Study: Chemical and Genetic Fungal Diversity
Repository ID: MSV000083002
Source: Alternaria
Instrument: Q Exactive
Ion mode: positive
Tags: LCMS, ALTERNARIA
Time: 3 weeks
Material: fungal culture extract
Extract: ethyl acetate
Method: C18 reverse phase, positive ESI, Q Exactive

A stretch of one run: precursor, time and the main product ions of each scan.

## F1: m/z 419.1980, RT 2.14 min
<mz>161.0543 193.0802 205.0804 221.0414 237.1067 249.1065 250.1093 419.1981</mz>
<intensity>8 4 43 8 12 100 6 8</intensity>

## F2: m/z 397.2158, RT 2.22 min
<mz>69.0698 81.0697 95.0853 107.0855 135.1165 139.0723 141.0880 147.1166 151.0723 153.0880 161.1321 165.0879 171.0987 181.0829 183.0984 193.0831 195.0985 215.1246 227.1248 333.1631 334.1661</mz>
<intensity>3 3 4 2 3 36 20 3 58 76 3 100 3 26 55 7 62 3 18 29 2</intensity>

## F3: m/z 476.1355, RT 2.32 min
<mz>107.0488 133.0645 135.0439 136.0472 143.0851 147.0447 161.0962 171.0799 189.0907 218.0767 255.0166 270.0415 270.9896 271.0457 272.0790 273.0828 288.0528 326.0670 383.0822 384.0880 386.0678 412.1194 440.1143 476.1356</mz>
<intensity>3 12 100 3 2 2 13 9 25 4 2 18 10 2 4 2 26 7 3 15 25 2 11 69</intensity>

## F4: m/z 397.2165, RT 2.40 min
<mz>139.0725 140.0681 141.0882 147.1172 151.0724 153.0881 165.0880 171.0990 181.0831 183.0986 193.0833 195.0986 196.1004 215.1246 227.1247 333.1640</mz>
<intensity>32 5 15 2 29 58 100 5 18 29 5 99 2 2 27 15</intensity>

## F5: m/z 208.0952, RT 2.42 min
<mz>60.0451 84.9595 87.0439 105.0698 106.0652 107.0489 120.0805 124.0731 131.0490 133.0646 134.0679 135.0438 136.0472 143.0853 143.9966 145.0645 147.0802 148.0748 149.0231 159.0802 161.0957 162.1004 171.0801 172.0835 189.0907 208.0923</mz>
<intensity>4 5 2 4 2 7 4 3 4 31 6 100 16 4 3 6 4 3 3 2 13 2 9 3 7 3</intensity>

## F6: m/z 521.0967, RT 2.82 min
<mz>165.0543 211.0599 235.0576 251.0215 267.0177 269.0328 270.0364 285.0027 286.0084 287.0432 288.0468 292.0485 417.0844 461.0746 462.0799</mz>
<intensity>6 6 2 10 4 100 7 7 3 38 2 7 5 14 2</intensity>

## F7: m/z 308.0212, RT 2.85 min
<mz>130.0649 139.0388 172.0753 176.0702 254.9948 266.9936 285.0050 286.0081 286.0857 303.0153 308.0210</mz>
<intensity>9 4 2 12 4 5 100 8 6 7 11</intensity>

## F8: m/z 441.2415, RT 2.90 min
<mz>95.0602 110.0711 139.0725 141.0880 151.0724 153.0880 163.0721 164.0816 165.0880 177.0879 181.0830 183.0986 193.0830 195.0986 196.1024 213.1088 215.1252 225.1087 227.1246 239.1241 241.1393 285.0049 333.1634 345.1633 346.1658 377.1895 398.2066 409.2154</mz>
<intensity>4 13 6 3 18 82 3 64 79 5 15 63 3 100 3 4 6 5 17 5 3 15 4 39 3 3 22 7</intensity>

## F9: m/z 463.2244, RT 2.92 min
<mz>205.0805 237.1067 249.1066 250.1093 269.0326 293.1324 463.2242</mz>
<intensity>23 11 100 6 5 2 22</intensity>

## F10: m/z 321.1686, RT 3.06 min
<mz>55.0181 69.0335 105.0697 119.0853 121.0646 123.0802 143.0853 145.1009 157.1009 159.0800 159.1164 161.0958 163.1114 169.1009 171.0804 171.1165 173.0957 175.1113 185.1321 189.1270 195.1165 203.1427 213.1270 214.1304 231.1375 232.1411 303.1592 321.1671</mz>
<intensity>8 8 10 7 12 14 16 19 20 10 9 20 8 7 7 68 13 8 37 6 22 10 97 8 100 9 9 81</intensity>

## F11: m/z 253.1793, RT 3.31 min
<mz>81.0697 93.0697 95.0854 105.0697 107.0853 111.0802 119.0853 121.1010 133.1009 135.1166 147.1165 151.0387 157.1008 159.1166 161.0957 165.0907 175.1112 175.1478 177.1271 178.1305 199.1478 205.1584 206.1534 217.1582 234.1481 235.1691 236.1723 253.1809</mz>
<intensity>19 9 9 7 10 16 10 11 9 10 12 12 7 12 9 8 7 7 99 15 8 8 19 25 22 100 8 51</intensity>

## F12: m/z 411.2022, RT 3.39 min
<mz>58.0665 82.0665 120.0822 126.0564 132.0805 160.0752 182.0444 188.0703 199.0878 213.1385 241.1332 252.1492 253.1324 255.1494 269.1280 270.1317 280.1439 281.1511 308.1388 326.1493 327.1527 330.1700 333.1670 348.1798 349.1832 366.1902 367.1942 411.1972</mz>
<intensity>7 15 8 7 21 6 23 10 6 15 20 18 7 6 85 8 32 13 12 48 5 17 6 62 7 100 12 58</intensity>

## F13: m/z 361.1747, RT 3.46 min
<mz>105.0697 107.0854 128.0341 133.1010 145.1010 147.1166 156.0288 167.0448 168.0289 172.0238 182.0445 189.1272 195.0398 196.0240 199.1114 217.1220 233.1168 256.0965 273.1230 297.0990 298.1428 302.1017 315.1122 315.1693 316.1543 326.1382 343.1613 344.1480</mz>
<intensity>19 16 21 30 23 28 60 79 25 22 17 40 45 17 16 34 89 19 17 15 41 86 21 98 16 21 63 100</intensity>

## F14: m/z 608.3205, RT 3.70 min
<mz>95.0489 133.1010 149.0593 165.0907 182.0444 194.1173 261.1480 262.1513 330.1692 348.1796 349.1838 453.3063</mz>
<intensity>3 3 2 14 15 4 100 8 17 25 2 3</intensity>

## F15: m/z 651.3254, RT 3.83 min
<mz>98.0234 114.0182 133.1008 154.0495 182.0444 189.1270 217.1219 222.0757 233.1168 244.0963 286.1431 304.1536 305.1569 330.1692 331.1742 357.1290 450.2009</mz>
<intensity>2 3 4 3 14 3 4 2 8 9 15 100 10 47 5 2 2</intensity>

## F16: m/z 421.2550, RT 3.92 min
<mz>125.0207 161.0788 263.1609 301.2130 308.1204 319.1871 319.2238 391.2442 403.2095 404.2097 421.2597</mz>
<intensity>1 1 1 1 1 1 2 2 11 2 100</intensity>

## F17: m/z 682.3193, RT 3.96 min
<mz>81.0697 133.1009 182.0443 299.1269 317.1371 330.1692 335.1480 336.1516 348.1419 348.1795 349.1853 357.1302</mz>
<intensity>2 3 17 7 12 17 100 10 4 53 6 4</intensity>

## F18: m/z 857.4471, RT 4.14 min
<mz>160.0753 313.1622 331.1728 349.1835 415.2328 425.2145 426.2178 452.2170 452.7184 455.2252 456.2281</mz>
<intensity>3 5 8 19 4 95 13 5 2 100 17</intensity>

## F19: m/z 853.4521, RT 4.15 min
<mz>86.0962 143.0812 160.0754 169.0604 171.1487 199.1436 214.1182 238.1543 290.1494 313.1628 327.2018 331.1732 349.1837 350.1866 403.2309 415.2329 416.2367 419.1720 420.1744 421.2178 422.2191 433.2433 455.2254 456.2284 549.2676</mz>
<intensity>3 5 5 2 2 3 5 4 2 4 4 7 19 2 5 11 3 6 6 21 4 2 100 18 3</intensity>

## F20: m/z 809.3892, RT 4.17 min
<mz>313.1628 331.1732 349.1837 350.1867 359.1458 377.1550 455.2253 456.2283</mz>
<intensity>5 8 19 3 3 3 100 19</intensity>

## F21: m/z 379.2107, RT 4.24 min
<mz>81.0697 93.0697 95.0854 107.0853 109.1010 119.0853 121.0646 121.1009 123.0438 133.1009 135.1166 145.1008 147.1165 157.1009 159.1165 161.0957 187.1478 201.1271 215.1425 219.1372 241.1217 297.1841 325.1788 333.1322 343.1895 360.1808 361.2009 379.2079</mz>
<intensity>39 41 52 59 39 60 38 56 100 48 31 79 42 32 44 33 68 32 48 48 35 35 49 31 76 34 55 50</intensity>

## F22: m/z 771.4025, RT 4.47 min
<mz>196.0940 202.0835 357.1774 389.1930 401.1934 405.2462 437.2146 438.2176</mz>
<intensity>15 2 9 4 6 6 100 15</intensity>

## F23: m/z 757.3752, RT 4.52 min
<mz>203.1038 343.1506 401.1937 437.2147 438.2176</mz>
<intensity>4 13 6 100 16</intensity>

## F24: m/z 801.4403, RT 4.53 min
<mz>247.1662 248.1696 387.2134 388.2169 401.1939 437.2147 438.2177</mz>
<intensity>39 3 100 14 5 94 15</intensity>

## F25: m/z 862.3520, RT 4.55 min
<mz>334.9946 336.0029 345.0156 350.0546 374.0547 392.0651 393.0679 448.1276 449.1305 622.1935 665.2485</mz>
<intensity>2 13 5 2 4 93 10 100 12 2 2</intensity>

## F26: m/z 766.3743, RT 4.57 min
<mz>352.1508 353.1549 401.1935 437.2147 438.2177</mz>
<intensity>31 4 4 100 15</intensity>

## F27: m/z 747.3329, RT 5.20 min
<mz>134.0962 323.1609 324.1643 364.1874 384.2139 385.1612 386.1644</mz>
<intensity>2 100 12 5 6 88 11</intensity>

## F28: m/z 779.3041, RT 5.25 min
<mz>332.1847 336.0031 345.0159 374.0549 392.0654 393.0682 448.1279 449.1310 582.2007 583.2036</mz>
<intensity>5 14 5 4 100 12 94 13 19 4</intensity>

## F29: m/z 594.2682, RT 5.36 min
<mz>229.0853 255.0646 261.0756 261.1362 273.0752 274.0784 291.0856 304.1899 305.1933 316.1898 317.1931 576.2570 577.2614 594.2738</mz>
<intensity>6 8 3 4 36 3 6 100 11 63 7 10 2 8</intensity>

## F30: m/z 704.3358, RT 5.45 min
<mz>149.1322 182.0444 223.0231 288.1589 327.1584 332.1847 333.1880 335.6548 336.1571 344.6606 345.1625 351.1578 351.6594 356.1685 360.1635 360.6649 364.1512 371.6714 372.1734 372.6546 373.1603 374.1958 384.1634 388.1421 529.2396 529.7415 538.2451 538.7464</mz>
<intensity>5 4 3 6 3 100 15 11 4 12 4 12 7 7 9 4 5 6 4 9 7 9 5 3 6 4 4 4</intensity>
